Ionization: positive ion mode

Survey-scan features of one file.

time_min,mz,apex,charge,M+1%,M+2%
14.55,182.197,9.1e0,-,-,-
14.56,115.968,2.0e1,-,-,-
14.56,592.582,1.4e1,-,-,-
14.56,518.496,1.0e1,-,-,-
14.57,182.973,4.2e1,-,-,-
14.58,485.291,4.1e1,-,-,-
14.58,110.024,1.7e1,-,-,-
14.58,492.460,1.3e1,-,-,-
14.58,138.976,1.0e1,-,-,-
14.59,114.018,1.0e1,-,-,-
14.60,182.968,4.8e1,-,-,-
14.60,291.622,2.8e1,-,-,-
14.60,115.972,2.2e1,-,-,-
14.60,522.507,1.0e1,-,-,-
14.60,564.561,1.7e1,-,-,-
14.60,544.224,9.1e0,-,-,-
14.61,149.034,9.1e0,-,-,-
14.62,314.284,4.5e1,-,-,-
14.62,186.990,3.4e1,-,-,-
14.62,468.275,1.4e1,-,-,-
14.62,634.632,1.2e1,-,-,-
14.62,482.466,1.1e1,-,-,-
14.63,449.277,3.7e1,-,-,-
14.63,1023.486,1.6e1,-,-,-
14.63,604.592,1.2e1,-,-,-
14.63,524.550,1.2e1,-,-,-
14.64,641.133,1.8e1,-,-,-
14.64,512.240,1.0e1,-,-,-
14.65,659.315,2.4e1,-,-,-
14.65,543.218,2.4e1,-,-,-
14.65,145.959,2.1e1,-,-,-
14.65,137.974,1.0e1,-,-,-
14.65,470.481,9.1e0,-,-,-
14.65,668.347,9.1e0,-,-,-
14.65,102.094,9.0e0,-,-,-
14.65,654.348,3.7e1,-,-,-
14.65,498.519,1.5e1,-,-,-
14.65,576.559,1.3e1,-,-,-
14.65,273.173,1.1e1,-,-,-
14.66,141.004,3.8e1,-,-,-
14.66,737.375,2.3e1,-,-,-
14.67,483.275,3.2e1,-,-,-
14.67,143.000,1.4e1,-,-,-
14.67,156.994,9.1e0,-,-,-
14.68,639.324,2.2e1,-,-,-
14.68,510.499,1.6e1,-,-,-
14.68,965.551,1.3e1,-,-,-
14.69,685.137,1.8e1,-,-,-
14.69,580.603,1.2e1,-,-,-
14.70,241.893,1.9e1,-,-,-
14.70,468.300,1.7e1,-,-,-
14.70,482.472,1.5e1,-,-,-
14.70,580.217,1.4e1,-,-,-
14.70,927.246,1.1e1,-,-,-
14.70,484.489,9.1e0,-,-,-
14.70,641.145,1.9e1,-,-,-
14.70,506.260,1.8e1,-,-,-
14.71,141.995,4.0e1,-,-,-
14.71,494.478,1.7e1,-,-,-
14.71,480.472,1.6e1,-,-,-
14.71,165.999,1.4e1,-,-,-
14.72,290.613,1.2e1,-,-,-
14.72,512.515,9.1e0,-,-,-
14.73,485.297,3.5e1,-,-,-
14.73,578.577,1.2e1,-,-,-
14.74,639.140,2.5e1,-,-,-
14.74,967.562,1.4e1,-,-,-
14.74,117.969,1.2e1,-,-,-
14.75,271.107,2.3e1,-,-,-
14.76,543.203,2.4e1,-,-,-
14.76,101.515,1.4e1,-,-,-
14.76,182.199,9.1e0,-,-,-
14.76,644.607,9.1e0,-,-,-
14.77,687.142,2.0e1,-,-,-
14.77,641.140,1.8e1,-,-,-
14.77,636.652,1.3e1,-,-,-
14.77,558.512,9.1e0,-,-,-
14.78,592.587,2.3e1,-,-,-
14.78,185.999,9.5e0,-,-,-
14.79,241.895,2.2e1,-,-,-
14.79,186.993,2.1e1,-,-,-
14.79,606.606,1.4e1,-,-,-
14.79,290.621,1.3e1,-,-,-
14.81,508.499,3.0e1,-,-,-
14.81,141.992,2.7e1,-,-,-
14.81,520.501,1.8e1,-,-,-
14.81,532.494,1.2e1,-,-,-
14.81,270.607,1.2e1,-,-,-
14.81,156.994,8.8e0,-,-,-
14.81,483.289,2.1e1,-,-,-
14.82,550.543,1.6e1,-,-,-
14.82,648.646,1.5e1,-,-,-
14.82,619.609,1.1e1,-,-,-
14.82,591.576,9.5e0,-,-,-
14.83,314.292,3.2e1,-,-,-
14.83,244.899,1.1e1,-,-,-
14.84,536.523,1.9e1,-,-,-
14.84,618.594,1.7e1,-,-,-
14.84,338.351,1.3e1,-,-,-
14.85,145.963,2.7e1,-,-,-
14.85,110.021,8.1e0,-,-,-
14.86,541.218,5.0e1,-,-,-
14.86,182.968,4.3e1,-,-,-
14.86,596.618,1.6e1,-,-,-
14.86,594.595,1.6e1,-,-,-
14.86,646.630,1.5e1,-,-,-
14.86,622.652,1.4e1,-,-,-
14.86,495.492,9.4e0,-,-,-
14.87,284.918,3.7e1,-,-,-
14.87,492.470,1.5e1,-,-,-
14.87,149.030,1.2e1,-,-,-
14.87,223.999,3.4e1,-,-,-
14.87,520.487,2.0e1,-,-,-
14.87,564.555,1.7e1,-,-,-
14.87,632.627,1.7e1,-,-,-
14.88,466.457,1.3e1,-,-,-
14.88,113.971,1.2e1,-,-,-
14.89,141.003,4.7e1,-,-,-
14.89,467.281,3.9e1,-,-,-
14.89,142.993,2.4e1,-,-,-
14.89,623.639,1.1e1,-,-,-
14.90,536.532,2.7e1,-,-,-
14.90,566.569,2.4e1,-,-,-
14.90,524.520,1.8e1,-,-,-
14.90,156.997,1.3e1,-,-,-
14.91,606.587,2.2e1,-,-,-
14.91,241.891,1.8e1,-,-,-
14.91,101.013,1.5e1,-,-,-
14.91,610.652,1.4e1,-,-,-
14.91,565.574,1.4e1,-,-,-
14.91,560.520,1.4e1,-,-,-
14.91,470.479,1.1e1,-,-,-
14.92,543.209,2.2e1,1,42,-
14.92,494.490,2.1e1,-,-,-
14.92,338.351,2.0e1,-,-,-
14.92,606.629,1.7e1,-,-,-
14.92,672.652,1.2e1,-,-,-
14.92,113.518,9.0e0,-,-,-
14.92,245.889,4.2e1,-,-,-
14.92,100.015,2.6e1,-,-,-
14.92,113.522,9.1e0,-,-,-
14.93,284.923,3.7e1,-,-,-
14.93,485.298,2.6e1,-,-,-
14.93,138.983,2.3e1,-,-,-
14.93,576.552,2.1e1,-,-,-
14.94,182.971,5.3e1,-,-,-
14.94,449.282,2.5e1,-,-,-
14.94,142.998,2.5e1,-,-,-
14.94,534.516,2.0e1,-,-,-
14.94,337.287,1.6e1,-,-,-
14.94,555.587,1.0e1,-,-,-
14.95,100.961,1.5e1,-,-,-
14.96,101.075,4.1e1,-,-,-
14.96,684.666,8.1e0,-,-,-
14.97,145.959,3.3e1,-,-,-
14.97,592.594,2.3e1,-,-,-
14.98,552.554,2.8e1,-,-,-
14.98,564.564,2.2e1,-,-,-
14.98,648.666,2.1e1,-,-,-
14.98,650.644,1.4e1,-,-,-
14.98,537.519,1.1e1,-,-,-
14.98,304.985,1.1e1,-,-,-
14.98,483.480,9.1e0,-,-,-
14.98,302.987,3.2e1,-,-,-
14.98,522.502,2.0e1,-,-,-
14.98,466.433,1.3e1,-,-,-
14.98,628.592,9.1e0,-,-,-
14.99,337.176,2.9e1,-,-,-
14.99,482.483,2.7e1,-,-,-
14.99,554.571,2.1e1,-,-,-
15.00,245.894,5.0e1,-,-,-
15.00,606.613,2.2e1,-,-,-
15.00,591.555,1.3e1,-,-,-
15.00,137.970,1.1e1,-,-,-
15.01,113.968,1.3e1,-,-,-
15.01,539.548,9.1e0,-,-,-
15.02,144.989,4.2e1,-,-,-
15.02,534.523,3.3e1,1,45,-
15.02,117.966,2.6e1,-,-,-
15.02,566.567,2.5e1,-,-,-
15.02,110.022,2.2e1,-,-,-
15.02,244.897,2.0e1,-,-,-
15.02,453.810,1.9e1,-,-,-
15.02,635.635,1.8e1,-,-,-
15.03,145.961,3.5e1,-,-,-
15.03,506.471,1.9e1,-,-,-
15.03,857.524,8.1e0,-,-,-
15.03,138.985,3.0e1,-,-,-
15.04,543.224,2.2e1,-,-,-
15.04,146.984,2.1e1,-,-,-
15.04,610.633,1.9e1,-,-,-
15.04,101.972,1.1e1,-,-,-
15.04,102.514,8.5e0,-,-,-
15.05,314.289,3.2e1,-,-,-
15.05,101.013,3.0e1,-,-,-
15.05,185.994,1.5e1,-,-,-
15.05,646.660,1.2e1,-,-,-
15.05,149.028,8.3e0,-,-,-
15.06,115.972,5.3e1,-,-,-
15.06,186.989,4.2e1,-,-,-
